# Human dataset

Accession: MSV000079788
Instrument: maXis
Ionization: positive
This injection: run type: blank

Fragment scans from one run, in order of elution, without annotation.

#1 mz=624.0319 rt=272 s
393.969 (35), 413.975 (22), 455.987 (26), 475.991 (32), 477.988 (50), 540.004 (104), 558.014 (38), 622.029 (999), 624.032 (23)

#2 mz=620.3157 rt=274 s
269.937 (77), 289.942 (72), 331.952 (139), 351.957 (83), 393.969 (227), 413.975 (142), 415.972 (153), 455.987 (212), 457.981 (84), 475.991 (279), 477.987 (420), 540.004 (999), 541.007 (135), 558.015 (295)

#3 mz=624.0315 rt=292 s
393.969 (38), 413.975 (28), 415.971 (27), 455.987 (29), 475.992 (28), 477.988 (52), 540.005 (125), 558.015 (43), 622.028 (999), 624.033 (21)

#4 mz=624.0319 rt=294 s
393.969 (34), 413.975 (21), 455.987 (29), 475.992 (38), 477.988 (51), 540.004 (126), 558.015 (39), 622.029 (999), 624.033 (23)

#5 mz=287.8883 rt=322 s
128.874 (151), 141.078 (132), 144.864 (103), 149.898 (110), 156.870 (107), 172.861 (237), 189.876 (112), 190.871 (999), 196.880 (124), 199.866 (139), 200.867 (143), 208.879 (177), 215.897 (117), 245.884 (107)

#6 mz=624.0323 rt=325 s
393.970 (35), 455.985 (23), 475.992 (29), 477.987 (49), 540.005 (127), 558.015 (43), 622.029 (999)

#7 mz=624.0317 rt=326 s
331.954 (20), 393.970 (34), 413.975 (26), 415.971 (21), 455.985 (24), 475.992 (37), 477.988 (57), 540.005 (131), 541.007 (22), 558.015 (41), 622.029 (999), 624.032 (24)

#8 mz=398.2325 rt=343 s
115.960 (999), 116.968 (152), 132.885 (160), 133.971 (313), 204.977 (171), 220.862 (612), 221.863 (147), 229.924 (163), 229.951 (174), 238.872 (182), 269.937 (169), 326.979 (153), 328.982 (152), 373.960 (156)

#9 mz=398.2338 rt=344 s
115.959 (999), 117.958 (223), 131.979 (164), 220.863 (387), 228.889 (174), 238.875 (273), 247.934 (170), 256.880 (162), 290.928 (165), 311.945 (232), 332.856 (188), 353.953 (159), 355.194 (180), 393.973 (277)

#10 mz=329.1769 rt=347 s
142.126 (154), 172.862 (642), 173.859 (182), 189.877 (236), 190.873 (999), 200.868 (270), 202.871 (162), 208.881 (191), 218.867 (182), 226.898 (145), 246.862 (275), 256.197 (141), 264.871 (282), 307.085 (162)

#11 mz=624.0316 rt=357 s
393.969 (31), 413.974 (24), 455.985 (23), 475.993 (26), 477.988 (52), 540.004 (115), 558.014 (45), 622.029 (999), 624.031 (22)

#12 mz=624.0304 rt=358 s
331.952 (29), 393.969 (36), 455.986 (33), 475.991 (33), 477.988 (48), 540.004 (130), 558.015 (39), 622.028 (999), 624.030 (23)

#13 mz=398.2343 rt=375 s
115.961 (999), 117.959 (204), 131.972 (155), 133.967 (175), 220.862 (345), 227.927 (158), 229.925 (140), 238.873 (240), 247.926 (139), 269.937 (151), 309.951 (140), 312.929 (138), 373.966 (184), 375.964 (159)

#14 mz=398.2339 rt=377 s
113.962 (133), 115.960 (999), 117.963 (150), 131.974 (176), 133.971 (237), 192.869 (182), 220.860 (213), 229.922 (144), 238.874 (385), 247.931 (280), 256.886 (162), 290.926 (152), 373.959 (142), 393.964 (146)

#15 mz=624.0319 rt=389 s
331.953 (26), 393.969 (35), 413.975 (23), 415.972 (23), 455.986 (35), 475.992 (32), 477.987 (52), 540.004 (130), 558.014 (43), 622.028 (999)

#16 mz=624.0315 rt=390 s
393.970 (34), 415.972 (21), 455.986 (27), 475.992 (33), 477.988 (51), 540.005 (122), 558.015 (47), 622.029 (999), 624.031 (27)

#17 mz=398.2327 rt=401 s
115.960 (999), 116.974 (218), 133.968 (260), 150.992 (215), 201.035 (270), 210.882 (220), 220.864 (966), 229.920 (228), 256.882 (230), 269.935 (403), 331.954 (305), 371.963 (258), 373.964 (320), 393.967 (370)

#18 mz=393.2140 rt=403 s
156.985 (88), 179.050 (131), 256.884 (93), 271.105 (103), 307.136 (343), 309.150 (758), 311.166 (999), 312.170 (238), 325.149 (104), 327.160 (291), 328.160 (95), 329.176 (775), 330.174 (135), 347.186 (278)

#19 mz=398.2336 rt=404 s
115.960 (999), 117.960 (149), 131.972 (180), 133.972 (222), 187.003 (132), 213.055 (159), 220.862 (309), 243.944 (137), 254.925 (169), 256.886 (143), 288.933 (132), 314.849 (130), 331.955 (250), 393.970 (134)

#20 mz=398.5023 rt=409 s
113.967 (183), 115.959 (999), 117.960 (158), 133.969 (153), 220.863 (243), 228.904 (199), 229.919 (163), 241.999 (183), 256.888 (144), 270.975 (176), 271.936 (175), 287.894 (149), 311.946 (254), 314.845 (189)

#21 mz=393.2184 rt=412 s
140.998 (127), 179.057 (141), 220.862 (174), 238.873 (161), 263.097 (136), 307.135 (462), 309.150 (777), 311.165 (999), 312.169 (281), 325.142 (129), 327.160 (365), 329.178 (642), 330.180 (205), 347.189 (521)

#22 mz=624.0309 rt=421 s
393.969 (29), 413.975 (27), 455.986 (25), 475.993 (35), 477.987 (60), 540.004 (135), 558.015 (40), 622.029 (999), 624.032 (27)

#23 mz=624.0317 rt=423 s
331.952 (21), 393.970 (50), 413.975 (23), 415.972 (24), 455.986 (29), 475.992 (35), 477.989 (62), 540.005 (130), 541.007 (21), 558.015 (52), 622.028 (999), 624.033 (25)

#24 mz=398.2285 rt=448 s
115.960 (999), 133.970 (218), 176.871 (146), 186.959 (163), 192.867 (144), 204.968 (146), 220.864 (294), 227.930 (137), 238.869 (243), 254.924 (137), 269.943 (141), 305.979 (184), 369.959 (138), 373.963 (177)

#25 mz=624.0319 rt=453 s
331.954 (20), 393.969 (31), 413.975 (24), 455.984 (28), 475.992 (35), 477.987 (45), 540.005 (112), 541.007 (23), 558.015 (42), 622.029 (999), 624.033 (22)

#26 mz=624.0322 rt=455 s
331.952 (20), 393.970 (30), 455.985 (26), 475.993 (27), 477.988 (48), 540.005 (114), 558.014 (39), 622.028 (999), 624.030 (27)

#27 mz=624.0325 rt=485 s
331.952 (22), 351.958 (20), 393.970 (38), 413.974 (27), 455.986 (27), 475.991 (33), 477.988 (48), 540.005 (140), 541.007 (21), 558.015 (47), 622.028 (999), 624.032 (22)

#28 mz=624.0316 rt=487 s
393.971 (31), 413.977 (23), 455.984 (34), 475.991 (34), 477.988 (56), 540.005 (118), 558.016 (41), 622.029 (999), 624.032 (22)

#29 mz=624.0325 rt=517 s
331.953 (23), 393.969 (42), 413.976 (21), 455.986 (27), 475.992 (36), 477.987 (60), 540.004 (151), 541.006 (22), 558.015 (54), 622.029 (999), 624.031 (30)

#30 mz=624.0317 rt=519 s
331.952 (22), 393.970 (33), 413.976 (25), 415.972 (23), 455.986 (25), 475.992 (30), 477.988 (55), 540.005 (128), 558.015 (47), 622.029 (999), 624.032 (25)

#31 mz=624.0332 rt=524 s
393.969 (27), 455.984 (27), 475.991 (28), 477.989 (46), 540.004 (121), 558.014 (40), 622.029 (999), 624.031 (25)

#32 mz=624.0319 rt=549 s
331.954 (23), 393.969 (37), 415.972 (24), 455.985 (32), 475.991 (38), 477.988 (49), 540.004 (123), 558.014 (47), 622.029 (999), 624.031 (26)

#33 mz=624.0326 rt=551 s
393.969 (37), 413.975 (22), 415.972 (21), 455.985 (28), 475.992 (31), 477.988 (58), 540.005 (117), 558.014 (42), 622.029 (999), 624.031 (25)

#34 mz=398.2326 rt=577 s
113.965 (123), 115.960 (999), 131.975 (112), 133.971 (124), 157.969 (137), 159.967 (109), 229.926 (158), 238.872 (234), 254.923 (118), 256.880 (163), 311.942 (127), 316.982 (165), 337.981 (123), 393.967 (161)

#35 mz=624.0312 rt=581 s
331.951 (23), 393.969 (32), 413.975 (22), 415.971 (22), 455.986 (23), 475.993 (36), 477.987 (58), 540.004 (108), 558.015 (37), 622.029 (999), 624.031 (25)

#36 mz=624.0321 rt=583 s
393.969 (35), 415.970 (21), 455.986 (27), 475.993 (29), 477.987 (55), 540.004 (127), 558.015 (37), 622.029 (999), 624.032 (23)

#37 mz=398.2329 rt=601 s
113.969 (185), 115.960 (999), 117.959 (266), 126.967 (185), 131.973 (258), 220.862 (287), 229.920 (196), 238.873 (328), 256.882 (348), 311.948 (171), 353.964 (225), 373.964 (196), 393.966 (217), 395.968 (185)

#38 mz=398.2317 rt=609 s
113.964 (238), 115.959 (999), 117.962 (182), 133.969 (159), 220.862 (383), 238.871 (149), 248.916 (380), 254.928 (163), 271.927 (236), 296.927 (147), 311.954 (178), 316.983 (152), 327.983 (149), 393.968 (213)

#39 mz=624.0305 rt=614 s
393.970 (27), 455.986 (35), 475.992 (35), 477.988 (47), 540.005 (117), 558.016 (42), 622.029 (999), 624.031 (21)

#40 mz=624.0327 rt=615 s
393.970 (30), 413.975 (20), 455.986 (25), 475.992 (31), 477.987 (43), 540.005 (107), 558.015 (36), 622.028 (999)

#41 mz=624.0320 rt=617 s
331.953 (21), 351.960 (22), 393.970 (37), 413.976 (22), 415.971 (23), 455.987 (32), 475.993 (43), 477.988 (67), 540.005 (166), 541.007 (23), 558.015 (55), 622.029 (999), 624.031 (25)

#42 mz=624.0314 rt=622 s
331.953 (21), 393.970 (33), 455.984 (28), 475.992 (34), 477.987 (52), 540.004 (117), 558.015 (43), 622.029 (999), 624.032 (26)

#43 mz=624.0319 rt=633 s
331.952 (22), 393.970 (41), 413.977 (22), 455.986 (33), 475.991 (31), 477.987 (57), 540.005 (134), 558.015 (43), 622.028 (999), 624.035 (20)

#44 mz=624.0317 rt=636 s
331.953 (21), 393.969 (36), 413.975 (30), 415.972 (20), 455.986 (35), 475.992 (31), 477.988 (57), 540.005 (128), 541.006 (21), 558.016 (44), 622.028 (999), 624.031 (21)

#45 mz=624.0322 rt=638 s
331.953 (22), 393.968 (32), 455.985 (29), 475.992 (28), 477.987 (56), 540.004 (131), 558.014 (42), 622.029 (999), 624.031 (22)

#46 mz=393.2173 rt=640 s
165.036 (237), 193.063 (174), 225.079 (133), 257.084 (139), 307.136 (400), 309.150 (615), 311.164 (999), 312.171 (119), 325.141 (205), 327.161 (506), 328.161 (165), 329.176 (833), 330.178 (166), 347.187 (361)

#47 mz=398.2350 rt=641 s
115.960 (999), 116.961 (203), 117.960 (420), 220.866 (238), 238.875 (290), 247.934 (260), 256.885 (163), 289.944 (203), 307.975 (166), 311.002 (153), 331.956 (159), 353.955 (197), 355.947 (153), 373.962 (300)

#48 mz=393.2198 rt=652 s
126.984 (98), 165.037 (170), 307.134 (587), 309.151 (496), 310.152 (121), 310.176 (132), 311.165 (999), 312.168 (165), 325.145 (213), 327.161 (363), 328.158 (121), 329.174 (820), 330.180 (109), 347.188 (295)

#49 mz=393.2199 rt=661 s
169.034 (118), 179.051 (123), 241.087 (110), 307.136 (444), 309.152 (572), 310.157 (146), 311.166 (999), 325.144 (120), 327.162 (294), 328.157 (183), 329.175 (720), 330.180 (166), 347.185 (316), 365.193 (103)

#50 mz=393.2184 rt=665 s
151.021 (113), 165.038 (179), 223.043 (116), 253.089 (167), 279.117 (119), 307.136 (553), 309.150 (593), 310.153 (124), 311.164 (999), 312.169 (189), 325.142 (221), 327.161 (454), 329.176 (651), 347.187 (368)

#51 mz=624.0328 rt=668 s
331.953 (23), 393.969 (37), 413.977 (27), 455.986 (32), 475.992 (29), 477.987 (62), 540.004 (149), 558.016 (51), 622.029 (999), 624.032 (22)

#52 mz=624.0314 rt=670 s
331.953 (23), 393.968 (43), 413.975 (24), 455.986 (31), 475.992 (31), 477.987 (58), 540.005 (112), 558.015 (49), 622.029 (999), 624.032 (20)

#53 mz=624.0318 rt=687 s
393.969 (35), 413.975 (23), 455.985 (27), 475.992 (33), 477.988 (53), 540.005 (124), 558.015 (42), 622.029 (999), 624.033 (23)

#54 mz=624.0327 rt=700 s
393.970 (39), 413.975 (23), 455.986 (27), 475.992 (29), 477.989 (46), 540.004 (121), 558.015 (43), 622.029 (999), 624.032 (31)

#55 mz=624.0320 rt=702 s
331.953 (22), 393.970 (38), 413.975 (25), 455.987 (24), 475.993 (29), 477.987 (58), 540.005 (125), 558.015 (41), 622.029 (999), 624.033 (22)

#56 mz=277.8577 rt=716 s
121.029 (85), 140.986 (77), 149.023 (999), 150.022 (76), 154.923 (106), 185.892 (78), 192.856 (93), 197.109 (96), 199.867 (76), 203.855 (80), 212.902 (98), 234.912 (76), 258.148 (84), 264.850 (104)

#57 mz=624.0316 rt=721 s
331.954 (23), 393.969 (33), 415.972 (21), 455.984 (34), 475.991 (32), 477.988 (52), 540.005 (123), 558.016 (43), 622.029 (999), 624.035 (24)

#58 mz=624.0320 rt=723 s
393.969 (30), 455.986 (29), 475.992 (35), 477.989 (56), 540.004 (138), 541.006 (20), 558.016 (47), 622.029 (999), 624.032 (23)

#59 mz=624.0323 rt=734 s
331.953 (21), 393.969 (36), 415.971 (25), 455.988 (26), 475.991 (37), 477.989 (48), 540.004 (125), 558.016 (40), 622.029 (999), 624.032 (23)

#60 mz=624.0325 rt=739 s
393.969 (33), 415.972 (22), 455.986 (26), 475.992 (34), 477.987 (47), 540.005 (116), 558.016 (40), 622.029 (999), 624.033 (24)

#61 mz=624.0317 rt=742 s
331.953 (24), 351.958 (20), 393.969 (40), 413.976 (24), 455.986 (22), 475.992 (36), 477.988 (58), 540.004 (150), 558.014 (58), 622.028 (999), 624.033 (27)

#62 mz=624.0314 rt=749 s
331.952 (21), 393.971 (37), 413.975 (26), 415.972 (21), 455.986 (27), 475.993 (24), 477.988 (47), 540.004 (111), 558.015 (35), 622.029 (999), 624.034 (22)

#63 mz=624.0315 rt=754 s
393.971 (31), 415.973 (21), 475.992 (35), 477.989 (44), 540.004 (128), 541.007 (23), 558.014 (38), 622.029 (999)

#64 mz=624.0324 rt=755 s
393.970 (29), 415.971 (23), 455.985 (28), 475.992 (39), 477.988 (52), 540.005 (128), 558.015 (43), 622.029 (999), 624.032 (27)

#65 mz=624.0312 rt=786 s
331.953 (22), 393.971 (42), 413.975 (27), 415.970 (25), 455.984 (32), 475.992 (37), 477.988 (54), 540.005 (125), 558.015 (45), 622.029 (999), 624.032 (30)

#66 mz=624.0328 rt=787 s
331.953 (22), 393.970 (39), 413.976 (22), 415.970 (20), 455.986 (27), 475.993 (35), 477.988 (60), 540.005 (133), 541.008 (20), 558.015 (42), 622.029 (999), 624.034 (23)

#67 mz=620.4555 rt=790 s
311.947 (56), 329.956 (51), 331.952 (171), 351.958 (89), 353.955 (52), 393.970 (190), 413.976 (114), 415.971 (148), 455.986 (177), 475.991 (217), 477.988 (469), 540.005 (999), 541.006 (98), 558.015 (299)

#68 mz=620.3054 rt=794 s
274.932 (55), 289.943 (111), 331.953 (109), 333.948 (57), 351.958 (124), 393.971 (300), 413.976 (177), 415.971 (160), 455.986 (207), 475.992 (225), 477.988 (442), 540.005 (999), 541.007 (119), 558.015 (293)

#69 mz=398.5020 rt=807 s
115.960 (999), 117.962 (233), 133.969 (214), 205.963 (197), 220.862 (500), 221.934 (186), 227.926 (186), 228.972 (188), 229.922 (256), 238.876 (313), 254.927 (216), 271.926 (265), 295.976 (210), 373.965 (449)

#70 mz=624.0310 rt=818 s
331.953 (22), 393.969 (33), 413.975 (25), 415.970 (21), 455.986 (27), 475.991 (30), 477.987 (49), 540.004 (140), 558.014 (41), 622.029 (999), 624.032 (23)

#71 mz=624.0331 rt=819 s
393.970 (25), 413.975 (26), 415.971 (21), 455.986 (28), 475.992 (28), 477.987 (58), 540.005 (120), 558.015 (44), 622.029 (999), 624.033 (22)

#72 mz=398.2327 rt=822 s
113.965 (139), 115.958 (999), 117.961 (236), 125.992 (180), 131.976 (163), 133.967 (317), 168.002 (151), 229.921 (175), 238.871 (154), 291.966 (132), 295.973 (215), 326.991 (169), 350.948 (181), 353.953 (135)

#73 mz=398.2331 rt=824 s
113.963 (261), 115.960 (999), 116.971 (166), 117.960 (370), 133.971 (181), 238.870 (181), 239.878 (173), 243.942 (165), 256.886 (142), 257.896 (142), 311.944 (204), 335.160 (152), 393.968 (161), 395.959 (145)

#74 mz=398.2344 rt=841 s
115.960 (999), 117.960 (150), 133.971 (169), 169.008 (173), 204.888 (113), 214.993 (115), 220.860 (193), 238.874 (117), 269.932 (156), 295.974 (143), 311.943 (133), 355.200 (217), 355.950 (129), 373.972 (114)

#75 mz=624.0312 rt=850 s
393.969 (38), 413.975 (22), 455.987 (28), 475.992 (33), 477.988 (60), 540.004 (132), 541.006 (21), 558.016 (39), 622.028 (999), 624.033 (23)

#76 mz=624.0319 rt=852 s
331.953 (26), 393.969 (38), 413.975 (21), 415.971 (20), 455.986 (36), 475.993 (39), 477.988 (55), 540.005 (126), 558.015 (50), 622.029 (999), 624.032 (22)

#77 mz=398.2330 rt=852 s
115.961 (999), 117.960 (297), 133.972 (258), 168.002 (285), 172.991 (307), 258.873 (270), 269.937 (273), 309.946 (275), 326.983 (312), 355.195 (244), 355.949 (275), 373.966 (351), 391.971 (249), 393.973 (285)

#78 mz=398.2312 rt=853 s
113.967 (275), 115.959 (999), 170.996 (279), 192.867 (182), 229.923 (216), 238.872 (162), 268.922 (173), 288.936 (241), 290.926 (160), 311.951 (248), 313.208 (171), 313.943 (200), 351.959 (158), 357.204 (175)

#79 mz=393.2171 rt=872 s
153.034 (172), 165.037 (158), 173.008 (155), 243.062 (147), 307.134 (549), 309.152 (714), 311.166 (881), 312.169 (336), 325.144 (281), 327.159 (704), 328.161 (140), 329.177 (999), 330.181 (166), 347.186 (439)

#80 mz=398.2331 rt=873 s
115.960 (999), 133.968 (127), 157.967 (120), 159.970 (208), 172.987 (140), 175.001 (167), 191.004 (125), 220.863 (205), 229.922 (272), 238.874 (134), 270.918 (140), 311.950 (182), 373.960 (193), 393.978 (146)

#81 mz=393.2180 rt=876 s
154.980 (115), 165.037 (149), 239.072 (181), 307.136 (299), 308.138 (146), 309.151 (576), 310.154 (114), 311.166 (999), 312.169 (147), 325.147 (128), 327.163 (241), 329.175 (509), 330.177 (174), 347.187 (305)

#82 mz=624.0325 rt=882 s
393.969 (38), 413.975 (22), 415.969 (27), 455.984 (36), 475.992 (44), 477.988 (66), 540.005 (138), 558.015 (55), 622.028 (999), 624.031 (22)

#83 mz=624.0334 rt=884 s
331.952 (22), 393.970 (28), 413.976 (23), 415.970 (20), 455.985 (29), 475.994 (27), 477.988 (43), 540.004 (118), 558.014 (43), 622.028 (999), 624.034 (24)

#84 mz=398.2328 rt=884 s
115.961 (999), 131.001 (190), 220.862 (248), 243.938 (186), 246.919 (186), 256.880 (396), 265.943 (190), 269.933 (280), 288.970 (208), 309.155 (180), 333.952 (198), 353.958 (186), 373.962 (236), 393.968 (218)

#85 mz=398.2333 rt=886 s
115.960 (999), 126.968 (206), 220.863 (257), 228.906 (149), 229.925 (244), 238.873 (225), 245.941 (136), 247.926 (160), 256.881 (220), 267.939 (132), 287.956 (165), 311.947 (155), 352.947 (140), 393.966 (209)

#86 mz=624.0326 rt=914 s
331.952 (25), 393.970 (47), 413.976 (29), 415.971 (22), 455.985 (32), 475.993 (41), 477.988 (72), 540.004 (140), 558.015 (46), 622.028 (999), 624.030 (37)

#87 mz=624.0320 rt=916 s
331.953 (20), 393.969 (36), 415.971 (22), 455.986 (26), 475.992 (35), 477.987 (54), 540.004 (131), 541.008 (21), 558.015 (50), 622.029 (999)

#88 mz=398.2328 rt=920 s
115.960 (999), 133.970 (199), 136.953 (196), 209.007 (204), 220.860 (740), 238.872 (462), 243.937 (288), 247.927 (208), 256.881 (321), 311.948 (292), 355.949 (204), 373.959 (211), 393.968 (309), 394.964 (232)

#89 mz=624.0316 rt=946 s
331.953 (22), 351.957 (22), 393.969 (36), 413.976 (24), 415.971 (21), 455.986 (35), 475.992 (34), 477.987 (54), 540.005 (145), 541.007 (22), 558.014 (54), 622.029 (999)

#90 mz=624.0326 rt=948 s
331.953 (22), 393.969 (34), 413.975 (20), 415.970 (24), 455.985 (32), 475.993 (36), 477.988 (58), 540.006 (125), 558.015 (49), 622.029 (999), 624.030 (21)

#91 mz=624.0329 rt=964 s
331.954 (21), 393.969 (39), 413.976 (20), 415.970 (28), 455.985 (32), 475.991 (41), 477.987 (55), 540.004 (150), 558.015 (42), 622.029 (999), 624.032 (28)
